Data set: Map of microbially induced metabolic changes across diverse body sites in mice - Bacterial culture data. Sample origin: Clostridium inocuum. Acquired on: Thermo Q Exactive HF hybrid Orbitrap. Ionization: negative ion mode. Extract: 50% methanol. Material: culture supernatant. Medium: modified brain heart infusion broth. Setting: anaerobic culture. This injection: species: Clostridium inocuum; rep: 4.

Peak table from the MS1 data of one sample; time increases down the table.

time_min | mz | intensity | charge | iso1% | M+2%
0.80 | 157.870 | 3.6e4 | - | - | -
0.80 | 180.878 | 3.1e4 | - | - | -
0.80 | 217.853 | 3.0e4 | - | - | -
0.80 | 226.801 | 2.9e4 | - | - | -
0.80 | 129.936 | 2.6e4 | - | - | -
0.80 | 93.009 | 2.3e4 | - | - | -
0.80 | 152.925 | 2.2e4 | - | - | -
0.80 | 190.841 | 2.2e4 | - | - | -
0.80 | 234.831 | 2.2e4 | - | - | -
0.80 | 226.799 | 1.7e4 | - | - | -
0.80 | 294.829 | 1.6e4 | - | - | -
0.80 | 98.906 | 1.6e4 | - | - | -
0.80 | 136.862 | 1.5e4 | - | - | -
0.80 | 228.797 | 1.1e4 | - | - | -
0.80 | 174.925 | 1.1e4 | - | - | -
0.80 | 280.951 | 1.0e4 | - | - | -
0.80 | 180.865 | 9.7e3 | - | - | -
0.82 | 108.935 | 7.9e4 | - | - | -
0.82 | 318.736 | 6.9e4 | - | - | -
0.82 | 138.019 | 5.8e4 | - | - | -
0.82 | 157.871 | 5.4e4 | - | - | -
0.82 | 151.947 | 3.7e4 | - | - | -
0.82 | 110.933 | 3.4e4 | - | - | -
0.82 | 215.001 | 3.2e4 | - | - | -
0.82 | 161.913 | 1.4e4 | - | - | -
0.82 | 64.945 | 1.1e4 | - | - | -
0.82 | 137.966 | 9.8e3 | - | - | -
0.83 | 100.926 | 6.4e4 | - | - | -
0.83 | 129.055 | 1.7e4 | - | - | -
0.83 | 106.041 | 1.7e4 | - | - | -
0.83 | 178.050 | 1.4e4 | - | - | -
0.83 | 230.995 | 1.3e4 | - | - | -
0.83 | 293.174 | 1.1e4 | - | - | -
0.84 | 158.045 | 6.6e4 | - | - | -
0.84 | 189.920 | 4.7e4 | - | - | -
0.84 | 101.941 | 3.1e4 | - | - | -
0.84 | 187.097 | 2.8e4 | - | - | -
0.84 | 97.931 | 2.7e4 | - | - | -
0.84 | 146.927 | 2.1e4 | - | - | -
0.84 | 145.930 | 2.1e4 | - | - | -
0.84 | 136.051 | 1.6e4 | - | - | -
0.84 | 83.930 | 1.5e4 | - | - | -
0.84 | 118.924 | 1.5e4 | - | - | -
0.84 | 101.924 | 1.4e4 | - | - | -
0.85 | 145.050 | 9.2e4 | - | - | -
0.85 | 125.024 | 6.9e4 | - | - | -
0.85 | 117.055 | 5.7e4 | - | - | -
0.85 | 214.107 | 4.1e4 | - | - | -
0.85 | 138.055 | 3.9e4 | - | - | -
0.85 | 208.097 | 2.5e4 | - | - | -
0.85 | 225.112 | 2.3e4 | - | - | -
0.85 | 124.040 | 2.0e4 | - | - | -
0.85 | 198.058 | 2.0e4 | - | - | -
0.85 | 235.925 | 1.3e4 | - | - | -
0.87 | 269.044 | 1.8e4 | - | - | -
0.87 | 173.081 | 1.4e4 | - | - | -
0.87 | 143.034 | 1.2e4 | - | - | -
0.88 | 172.040 | 1.0e4 | - | - | -
0.88 | 334.744 | 9.9e3 | - | - | -
0.89 | 140.035 | 6.8e4 | 1 | 6 | -
0.89 | 162.055 | 3.6e4 | - | - | -
0.89 | 184.061 | 2.8e4 | - | - | -
0.89 | 214.086 | 2.3e4 | - | - | -
0.89 | 110.035 | 2.0e4 | - | - | -
0.89 | 310.840 | 1.9e4 | - | - | -
0.89 | 241.028 | 1.0e4 | - | - | -
0.89 | 269.787 | 9.5e3 | 1 | 32 | 76
0.90 | 110.024 | 4.0e4 | - | - | -
0.90 | 329.232 | 3.9e4 | - | - | -
0.90 | 153.030 | 1.5e4 | - | - | -
0.90 | 328.956 | 1.2e4 | - | - | -
0.90 | 289.972 | 1.2e4 | - | - | -
0.92 | 260.969 | 9.4e4 | - | - | -
0.92 | 100.926 | 5.6e4 | - | - | -
0.92 | 109.029 | 4.8e4 | - | - | -
0.92 | 187.097 | 3.0e4 | - | - | -
0.92 | 146.927 | 2.5e4 | - | - | -
0.92 | 245.006 | 1.7e4 | - | - | -
0.92 | 323.882 | 1.3e4 | - | - | -
0.92 | 305.967 | 1.3e4 | - | - | -
0.92 | 261.977 | 1.1e4 | - | - | -
0.92 | 150.889 | 1.0e4 | - | - | -
0.92 | 321.885 | 1.0e4 | - | - | -
0.93 | 202.964 | 8.7e4 | - | - | -
0.93 | 146.938 | 7.9e4 | - | - | -
0.93 | 128.035 | 7.1e4 | 1 | 5 | -
0.93 | 171.027 | 6.6e4 | - | - | -
0.93 | 157.967 | 5.0e4 | - | - | -
0.93 | 268.079 | 4.4e4 | - | - | -
0.93 | 300.016 | 4.4e4 | - | - | -
0.93 | 84.009 | 3.6e4 | - | - | -
0.93 | 157.930 | 2.6e4 | - | - | -
0.93 | 139.944 | 1.9e4 | - | - | -
0.93 | 362.930 | 1.7e4 | - | - | -
0.93 | 345.014 | 1.6e4 | - | - | -
0.93 | 360.932 | 1.5e4 | - | - | -
0.93 | 59.013 | 1.5e4 | - | - | -
0.93 | 368.004 | 1.1e4 | - | - | -
0.93 | 133.014 | 1.1e4 | - | - | -
0.93 | 126.019 | 1.0e4 | - | - | -
